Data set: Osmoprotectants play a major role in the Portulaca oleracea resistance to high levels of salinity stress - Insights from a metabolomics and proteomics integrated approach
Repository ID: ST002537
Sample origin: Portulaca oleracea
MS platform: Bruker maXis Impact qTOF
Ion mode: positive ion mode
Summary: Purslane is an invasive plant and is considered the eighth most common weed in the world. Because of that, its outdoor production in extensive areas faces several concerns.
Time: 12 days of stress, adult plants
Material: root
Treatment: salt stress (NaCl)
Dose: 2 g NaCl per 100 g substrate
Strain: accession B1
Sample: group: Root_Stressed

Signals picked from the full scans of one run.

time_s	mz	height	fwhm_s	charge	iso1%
1033	99.5	1.9e5	1	-	-
1033	144.0	1.1e5	2	-	-
1033	146.0	3.8e4	2	-	-
1033	247.2	1.6e4	2	1	18
1033	115.0	1.4e4	1	-	-
1033	320.9	8.2e3	3	1	19
1033	471.8	6.8e3	2	-	-
1033	467.8	6.4e3	3	1	32
1033	302.9	6.3e3	2	-	-
1033	133.0	5.5e3	2	-	-
1033	128.0	5.3e3	3	-	-
1033	252.9	3.9e3	1	-	-
1033	453.8	3.8e3	2	-	-
1033	182.0	3.7e3	2	-	-
1033	322.9	3.2e3	3	-	-
1033	489.8	3.0e3	2	-	-
1033	279.9	2.9e3	2	-	-
1033	205.0	2.8e3	3	-	-
1034	162.0	5.4e4	3	1	5
1034	185.0	4.8e4	3	-	-
1034	224.1	3.4e4	4	1	11
1034	164.0	2.1e4	2	1	9
1034	187.0	2.0e4	2	1	12
1034	141.0	1.3e4	2	-	-
1034	291.9	9.6e3	2	-	-
1034	309.9	8.0e3	2	-	-
1034	293.9	7.3e3	2	-	-
1034	311.9	7.1e3	1	-	-
1034	250.9	5.3e3	2	-	-
1034	268.9	4.7e3	2	-	-
1034	120.0	4.2e3	3	-	-
1034	332.9	3.7e3	2	-	-
1034	143.0	3.7e3	13	-	-
1034	172.0	3.7e3	4	-	-
1034	270.9	3.5e3	2	-	-
1034	202.0	3.3e3	3	-	-
1034	306.9	3.0e3	1	-	-
1034	290.9	2.8e3	3	-	-
1034	88.0	2.4e5	3	-	-
1034	97.0	2.0e5	3	-	-
1034	108.5	1.2e5	3	-	-
1034	89.0	1.0e5	2	1	11
1034	98.0	6.4e4	2	1	5
1034	116.0	3.9e4	3	1	13
1034	90.5	2.7e4	2	-	-
1034	106.0	2.6e4	3	-	-
1034	117.0	1.9e4	3	-	-
1034	112.0	1.8e4	2	1	14
1034	118.0	1.7e4	2	-	-
1034	88.5	1.3e4	3	-	-
1034	93.0	1.3e4	2	-	-
1034	84.0	1.1e4	2	-	-
1034	115.0	1.0e4	2	-	-
1034	91.5	1.0e4	3	-	-
1034	140.0	8.7e3	2	-	-
1034	89.5	8.1e3	2	-	-
1034	119.0	7.6e3	3	-	-
1034	141.0	7.3e3	3	-	-
1034	136.0	6.6e3	3	-	-
1034	125.0	6.2e3	3	-	-
1034	105.0	5.9e3	2	-	-
1034	148.0	5.5e3	3	-	-
1034	171.0	5.2e3	3	-	-
1034	94.0	5.1e3	3	-	-
1034	110.0	4.9e3	8	-	-
1034	308.9	3.9e3	3	-	-
1034	151.0	3.7e3	3	-	-
1034	81.0	3.6e3	3	-	-
1034	159.0	3.6e3	2	-	-
1034	157.0	2.8e3	8	-	-
1034	79.5	2.7e3	2	-	-
1034	112.5	2.7e3	2	-	-
1034	99.5	3.0e5	2	-	-
1034	100.5	1.1e5	2	1	11
1034	79.0	4.8e4	2	-	-
1034	111.0	4.5e4	3	-	-
1034	109.5	4.3e4	3	1	13
1034	80.0	1.9e4	3	-	-
1034	139.0	1.8e4	2	-	-
1034	134.0	1.6e4	2	-	-
1034	107.0	1.1e4	3	-	-
1034	99.0	1.0e4	3	-	-
1034	101.0	8.9e3	3	-	-
1034	96.0	8.6e3	3	-	-
1034	87.5	8.5e3	2	-	-
1034	97.5	8.3e3	3	-	-
1034	127.0	7.9e3	3	-	-
1034	149.0	7.9e3	3	-	-
1034	109.0	7.7e3	2	-	-
1034	143.0	6.1e3	2	-	-
1034	85.0	5.7e3	2	-	-
1034	120.0	5.6e3	2	-	-
1034	117.5	3.6e3	4	-	-
1034	126.0	3.6e3	2	-	-
1034	85.0	3.4e3	3	-	-
1034	161.0	3.2e3	2	-	-
1034	106.5	3.2e3	2	-	-
1034	78.5	3.1e3	2	-	-
1034	85.0	3.0e3	2	-	-
1034	307.9	3.0e3	2	-	-
1035	86.5	1.3e4	3	-	-
1035	96.5	9.8e3	2	-	-
1035	105.0	6.4e3	2	-	-
1035	154.0	5.1e3	4	-	-
1035	108.0	3.8e3	2	-	-
1035	76.0	3.5e3	3	-	-
1035	77.5	3.1e3	3	-	-
1035	183.0	1.2e4	6	-	-
1035	173.0	5.5e3	3	-	-
1035	95.0	5.0e3	12	-	-
1035	145.0	4.4e3	5	-	-
1035	155.0	1.2e4	5	-	-
1035	201.0	1.1e4	5	-	-
1035	218.0	3.1e3	5	-	-
1036	126.0	4.1e3	5	-	-
1036	200.0	2.7e3	11	-	-
1036	141.0	1.3e4	5	-	-
1036	318.9	3.1e3	6	-	-
1037	202.0	3.5e3	6	-	-
1038	154.0	3.0e3	5	-	-
1038	219.0	2.8e3	3	-	-
1038	87.0	1.6e5	20	-	-
1038	98.5	4.8e4	20	-	-
1038	86.0	8.9e3	18	-	-
1038	107.0	6.9e3	2	-	-
1038	131.9	6.3e3	5	-	-
1038	83.0	4.9e3	13	-	-
1039	78.0	2.3e4	14	-	-
1039	160.0	2.2e4	5	-	-
1040	95.5	6.2e3	25	-	-
1040	87.5	8.7e3	23	-	-
1040	107.5	3.8e3	16	-	-
1040	160.0	2.4e4	1	-	-
1040	129.0	4.2e3	32	-	-
1041	159.0	1.3e4	7	-	-
1041	107.0	8.5e3	7	-	-
1041	236.0	5.5e3	6	-	-
1041	219.0	4.4e3	4	-	-
1041	89.0	6.3e3	6	-	-
1041	276.9	3.4e3	11	-	-
1042	142.0	4.7e4	27	-	-
1042	96.0	4.6e4	28	-	-
1042	264.9	4.6e3	8	-	-
1042	132.0	1.5e4	23	-	-
1042	159.0	1.3e4	6	-	-
1042	305.9	4.8e3	6	-	-
1042	160.0	2.3e4	3	1	9
1042	183.0	5.4e3	11	-	-
1042	287.9	3.8e3	8	-	-
1042	116.0	2.7e3	2	-	-
1043	177.0	9.5e3	32	-	-
1043	295.9	3.4e3	5	-	-
1043	172.0	2.8e3	8	-	-
1043	246.9	3.9e3	7	-	-
1043	114.0	2.6e4	24	-	-
1043	218.0	1.2e4	8	-	-
1043	131.0	3.7e3	8	-	-
1044	219.0	5.2e3	2	-	-
1045	204.0	3.6e3	13	-	-
1045	118.1	7.2e3	7	-	-
1045	173.0	6.3e3	4	-	-
1046	131.9	1.2e4	3	-	-
1046	149.9	6.7e3	3	-	-
1046	133.9	5.4e3	4	-	-
1046	172.0	3.5e3	9	-	-
1046	175.0	3.0e3	4	-	-
1047	219.0	4.5e3	4	-	-
1048	236.0	6.8e3	34	-	-
1048	90.9	4.1e3	21	-	-
1049	241.9	4.4e3	6	-	-
1049	259.9	3.2e3	8	-	-
1050	203.0	1.7e4	38	-	-
1050	98.0	3.7e3	14	-	-
1050	107.0	7.7e3	24	-	-
1050	118.1	7.3e3	9	-	-
1050	178.0	3.8e3	34	-	-
1051	218.0	1.2e4	5	-	-
1051	238.1	4.6e3	39	-	-
1052	186.0	2.0e4	31	-	-
1053	159.0	1.2e4	26	-	-
1053	218.0	1.2e4	3	-	-
1053	219.0	4.7e3	18	-	-
1054	220.0	7.9e3	34	-	-
1054	201.0	9.4e3	20	-	-
1054	131.0	4.5e3	18	-	-
1055	135.9	5.2e3	23	-	-
1055	204.0	2.8e3	3	-	-
1055	205.0	5.7e3	35	-	-
1056	204.0	3.0e3	4	-	-
1060	172.0	3.4e3	5	-	-
1060	201.0	8.9e3	6	-	-
1063	201.0	7.2e3	10	-	-
1066	102.1	2.9e3	46	-	-
1067	84.1	8.0e3	63	-	-
1067	172.0	3.1e3	13	-	-
1071	132.0	5.5e3	17	-	-
1074	131.0	2.8e3	6	-	-
1084	107.0	3.5e3	16	-	-
